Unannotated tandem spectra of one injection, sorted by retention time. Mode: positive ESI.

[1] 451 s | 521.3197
peak 521.321 / 82.9
peak 251.027 / 11.4
peak 195.000 / 20.0
peak 142.938 / 19.3
peak 111.044 / 100.0

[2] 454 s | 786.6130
peak 786.619 / 17.0
peak 712.586 / 6.4
peak 699.554 / 27.0
peak 417.297 / 4.4
peak 184.073 / 100.0
peak 125.000 / 6.5
peak 86.096 / 10.4

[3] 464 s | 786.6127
peak 786.616 / 20.3
peak 712.581 / 6.1
peak 699.555 / 34.0
peak 417.297 / 5.9
peak 184.073 / 100.0
peak 125.000 / 5.0
peak 86.097 / 10.9

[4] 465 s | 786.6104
peak 786.621 / 26.2
peak 712.583 / 9.9
peak 699.555 / 43.9
peak 417.298 / 5.7
peak 184.073 / 100.0
peak 125.000 / 5.9
peak 86.096 / 11.1

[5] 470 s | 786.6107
peak 786.619 / 13.8
peak 699.553 / 14.4
peak 184.073 / 100.0
peak 125.000 / 6.5
peak 86.097 / 10.5

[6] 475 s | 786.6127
peak 786.620 / 14.5
peak 712.587 / 4.3
peak 699.552 / 20.7
peak 184.073 / 100.0
peak 125.000 / 5.8
peak 86.096 / 9.4

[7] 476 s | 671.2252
peak 653.216 / 37.2
peak 635.252 / 4.8
peak 621.192 / 6.5
peak 617.240 / 19.1
peak 593.193 / 22.3
peak 585.213 / 27.7
peak 577.360 / 4.4
peak 565.202 / 6.9
peak 557.217 / 100.0
peak 550.431 / 4.7
peak 541.222 / 7.6
peak 525.193 / 6.6
peak 498.211 / 7.1
peak 497.198 / 10.6
peak 471.178 / 10.0
peak 465.894 / 5.0
peak 140.108 / 4.4
peak 130.873 / 4.3
peak 101.071 / 4.2

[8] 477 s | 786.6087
peak 699.553 / 15.9
peak 184.073 / 100.0
peak 125.000 / 5.8
peak 86.096 / 10.1

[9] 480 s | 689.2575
peak 689.256 / 100.0
peak 661.263 / 8.7
peak 657.230 / 15.6
peak 629.232 / 10.8
peak 615.218 / 7.5
peak 602.247 / 16.4
peak 601.244 / 13.0
peak 598.222 / 10.6
peak 579.263 / 6.5
peak 562.825 / 6.3
peak 430.374 / 7.0
peak 223.972 / 5.5
peak 217.036 / 5.4
peak 210.112 / 18.4
peak 165.055 / 5.8
peak 164.107 / 8.3
peak 119.887 / 6.1

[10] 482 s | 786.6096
peak 786.620 / 12.3
peak 699.553 / 19.1
peak 184.073 / 100.0
peak 86.096 / 7.8

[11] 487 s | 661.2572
peak 661.247 / 14.7
peak 617.272 / 7.6
peak 602.248 / 12.1
peak 585.247 / 10.8
peak 557.253 / 10.0
peak 535.270 / 100.0
peak 503.242 / 11.6
peak 421.238 / 6.5
peak 185.950 / 4.1

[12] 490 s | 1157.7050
peak 645.267 / 100.0
peak 613.241 / 6.9
peak 585.250 / 11.4
peak 537.227 / 5.5
peak 535.432 / 43.3

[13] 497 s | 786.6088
peak 786.620 / 14.8
peak 712.583 / 5.5
peak 699.552 / 18.6
peak 184.073 / 100.0
peak 125.000 / 9.4
peak 86.096 / 10.3

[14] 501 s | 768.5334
peak 768.533 / 100.0
peak 751.506 / 17.3
peak 733.494 / 13.3
peak 695.519 / 5.4
peak 679.523 / 28.3
peak 677.505 / 7.4
peak 598.397 / 4.1
peak 590.407 / 13.5
peak 578.480 / 8.5
peak 466.932 / 4.1
peak 452.478 / 4.3
peak 375.872 / 4.5
peak 332.032 / 4.8
peak 307.712 / 3.8
peak 267.955 / 4.2
peak 236.148 / 5.7
peak 202.076 / 3.8
peak 201.073 / 22.2
peak 184.073 / 4.7
peak 171.038 / 5.1
peak 106.856 / 3.9

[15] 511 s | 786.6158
peak 786.617 / 16.1
peak 699.551 / 21.9
peak 184.073 / 100.0
peak 125.000 / 4.7
peak 86.096 / 13.8

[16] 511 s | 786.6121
peak 786.615 / 12.3
peak 712.585 / 4.1
peak 699.554 / 24.1
peak 184.073 / 100.0
peak 125.000 / 6.1
peak 86.096 / 12.6

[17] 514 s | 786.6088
peak 786.619 / 14.2
peak 699.552 / 17.1
peak 184.073 / 100.0
peak 86.097 / 8.0

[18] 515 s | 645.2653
peak 645.267 / 100.0
peak 613.241 / 10.7
peak 585.245 / 10.4
peak 256.959 / 4.5
peak 198.987 / 4.0
peak 177.080 / 4.9
peak 97.029 / 4.6

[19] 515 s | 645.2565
peak 645.265 / 100.0
peak 613.241 / 7.6
peak 585.250 / 11.5
peak 289.983 / 5.3
peak 234.057 / 6.0
peak 229.224 / 6.0
peak 167.126 / 4.9
peak 157.066 / 5.0
peak 148.887 / 5.3
peak 86.039 / 5.3

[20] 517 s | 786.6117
peak 786.608 / 9.2
peak 699.548 / 12.2
peak 184.073 / 100.0
peak 125.000 / 4.1
peak 86.096 / 11.7

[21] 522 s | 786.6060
peak 699.552 / 24.4
peak 184.073 / 100.0
peak 125.000 / 5.6
peak 86.096 / 10.2

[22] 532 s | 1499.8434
peak 893.554 / 14.2
peak 629.272 / 50.1
peak 539.241 / 100.0

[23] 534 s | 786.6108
peak 786.622 / 19.8
peak 712.582 / 5.6
peak 699.552 / 28.0
peak 184.073 / 100.0
peak 125.000 / 5.4
peak 86.096 / 8.7

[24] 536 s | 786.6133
peak 786.618 / 17.7
peak 712.584 / 4.2
peak 699.554 / 28.7
peak 184.073 / 100.0
peak 86.096 / 11.4

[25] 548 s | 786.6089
peak 786.619 / 20.8
peak 712.586 / 7.6
peak 699.553 / 25.1
peak 313.273 / 6.6
peak 184.073 / 100.0
peak 124.999 / 4.2
peak 86.097 / 10.1

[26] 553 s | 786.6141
peak 786.620 / 23.2
peak 712.586 / 8.1
peak 699.552 / 37.5
peak 184.073 / 100.0
peak 125.000 / 5.0
peak 86.097 / 11.7

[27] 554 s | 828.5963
peak 828.594 / 14.6
peak 741.527 / 100.0
peak 725.537 / 5.2
peak 459.273 / 6.6
peak 348.025 / 4.2
peak 347.219 / 27.1
peak 247.934 / 4.1
peak 141.897 / 4.2

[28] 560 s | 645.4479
peak 448.971 / 5.1
peak 343.224 / 100.0
peak 325.214 / 31.3

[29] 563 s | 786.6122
peak 786.618 / 32.3
peak 712.582 / 7.2
peak 699.551 / 38.4
peak 604.249 / 4.9
peak 417.293 / 5.2
peak 295.820 / 4.5
peak 184.073 / 100.0
peak 125.000 / 6.7
peak 113.059 / 4.1
peak 86.097 / 10.3

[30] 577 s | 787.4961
peak 787.495 / 100.0
peak 700.555 / 14.1
peak 531.255 / 6.8
peak 377.203 / 3.7
peak 354.968 / 3.7
peak 185.076 / 4.9
peak 184.073 / 32.0
peak 83.954 / 3.5

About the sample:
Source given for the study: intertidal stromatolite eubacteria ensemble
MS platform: Q Exactive
Preparation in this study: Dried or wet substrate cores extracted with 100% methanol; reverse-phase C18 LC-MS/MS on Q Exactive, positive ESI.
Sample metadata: material: stromatolite substrate core; time: day 2; setting: Middle of pool; core depth: middle; method: C18 reverse phase, positive ESI, Q Exactive; extract: methanol (100%)
Dataset: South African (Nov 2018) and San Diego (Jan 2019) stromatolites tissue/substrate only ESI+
